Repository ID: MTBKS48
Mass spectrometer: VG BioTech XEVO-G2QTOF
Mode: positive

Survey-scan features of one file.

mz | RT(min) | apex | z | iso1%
645.256 | 11.56 | 8.1e2 | - | -
645.243 | 11.56 | 5.3e2 | - | -
401.190 | 11.56 | 4.1e2 | - | -
259.166 | 11.57 | 4.9e2 | - | -
310.314 | 11.57 | 4.2e2 | - | -
625.450 | 11.58 | 3.2e2 | - | -
609.293 | 11.58 | 3.3e2 | - | -
606.276 | 11.58 | 7.5e2 | - | -
645.256 | 11.58 | 6.5e2 | - | -
146.979 | 11.59 | 3.7e2 | - | -
407.296 | 11.60 | 6.4e2 | - | -
101.071 | 11.60 | 4.6e2 | - | -
608.290 | 11.60 | 4.1e2 | - | -
407.307 | 11.60 | 3.5e2 | - | -
608.305 | 11.60 | 4.5e2 | - | -
280.100 | 11.60 | 4.2e2 | - | -
338.338 | 11.60 | 3.2e2 | - | -
259.170 | 11.62 | 5.2e2 | - | -
171.151 | 11.62 | 3.8e2 | - | -
144.984 | 11.62 | 6.1e2 | - | -
338.345 | 11.62 | 3.5e2 | - | -
167.033 | 11.63 | 4.4e2 | - | -
102.128 | 11.63 | 6.8e2 | - | -
149.022 | 11.63 | 5.9e2 | - | -
149.024 | 11.63 | 6.2e2 | - | -
167.037 | 11.64 | 3.9e2 | - | -
171.147 | 11.64 | 3.2e2 | - | -
853.554 | 11.65 | 3.6e2 | - | -
897.615 | 11.65 | 5.4e2 | - | -
854.562 | 11.65 | 4.5e2 | - | -
430.245 | 11.65 | 3.3e2 | - | -
941.611 | 11.66 | 5.5e2 | - | -
854.582 | 11.66 | 4.6e2 | - | -
259.166 | 11.66 | 4.7e2 | - | -
171.150 | 11.66 | 4.1e2 | - | -
401.194 | 11.67 | 5.0e2 | - | -
101.072 | 11.67 | 3.3e2 | - | -
400.195 | 11.68 | 7.5e2 | - | -
146.980 | 11.68 | 4.3e2 | - | -
809.549 | 11.68 | 9.2e2 | - | -
810.526 | 11.69 | 4.7e2 | 1 | 52
362.242 | 11.69 | 3.3e2 | - | -
457.330 | 11.69 | 4.4e2 | 1 | 32
809.519 | 11.69 | 4.3e2 | - | -
259.168 | 11.69 | 5.3e2 | - | -
464.431 | 11.69 | 3.7e2 | - | -
391.286 | 11.70 | 3.4e2 | - | -
897.606 | 11.70 | 3.7e2 | - | -
88.075 | 11.70 | 3.4e2 | - | -
854.554 | 11.70 | 3.4e2 | - | -
361.241 | 11.70 | 8.4e2 | - | -
721.484 | 11.71 | 8.8e2 | 1 | 35
338.345 | 11.71 | 4.0e2 | - | -
407.295 | 11.71 | 5.7e2 | - | -
677.460 | 11.71 | 7.2e2 | 1 | 37
767.535 | 11.71 | 5.9e2 | - | -
809.548 | 11.71 | 5.1e2 | 1 | 68
541.400 | 11.71 | 4.2e2 | - | -
700.550 | 11.71 | 3.2e2 | - | -
607.300 | 11.71 | 4.4e2 | - | -
897.592 | 11.72 | 4.1e2 | 1 | 43
835.574 | 11.72 | 3.7e2 | - | -
761.412 | 11.72 | 5.6e2 | - | -
587.455 | 11.72 | 5.2e2 | - | -
188.961 | 11.72 | 4.8e2 | - | -
501.367 | 11.72 | 3.2e2 | - | -
658.427 | 11.72 | 3.2e2 | - | -
781.380 | 11.72 | 6.3e2 | - | -
612.512 | 11.72 | 4.0e2 | - | -
656.527 | 11.72 | 3.7e2 | - | -
502.364 | 11.72 | 3.4e2 | - | -
741.344 | 11.72 | 7.4e2 | - | -
848.597 | 11.72 | 6.8e2 | 1 | 78
747.510 | 11.73 | 5.3e2 | - | -
541.394 | 11.73 | 5.2e2 | - | -
589.418 | 11.73 | 3.6e2 | - | -
720.406 | 11.73 | 6.3e2 | - | -
788.448 | 11.73 | 6.1e2 | 1 | 15
817.550 | 11.73 | 5.6e2 | 1 | 40
656.539 | 11.73 | 4.3e2 | - | -
589.407 | 11.73 | 3.4e2 | - | -
766.504 | 11.73 | 8.5e2 | 1 | 68
335.253 | 11.73 | 7.2e2 | - | -
407.300 | 11.73 | 6.4e2 | - | -
633.426 | 11.73 | 5.9e2 | 1 | 60
461.325 | 11.73 | 4.8e2 | - | -
686.454 | 11.73 | 3.9e2 | - | -
738.477 | 11.73 | 8.7e2 | 1 | 47
567.432 | 11.74 | 6.2e2 | - | -
821.415 | 11.74 | 5.5e2 | - | -
680.361 | 11.74 | 5.0e2 | - | -
726.477 | 11.74 | 6.9e2 | - | -
698.437 | 11.74 | 5.1e2 | - | -
782.377 | 11.74 | 4.0e2 | - | -
817.562 | 11.74 | 3.8e2 | - | -
567.445 | 11.74 | 6.5e2 | 1 | 57
848.609 | 11.74 | 5.3e2 | - | -
769.488 | 11.74 | 8.1e2 | - | -
848.577 | 11.74 | 7.1e2 | - | -
587.465 | 11.74 | 7.1e2 | - | -
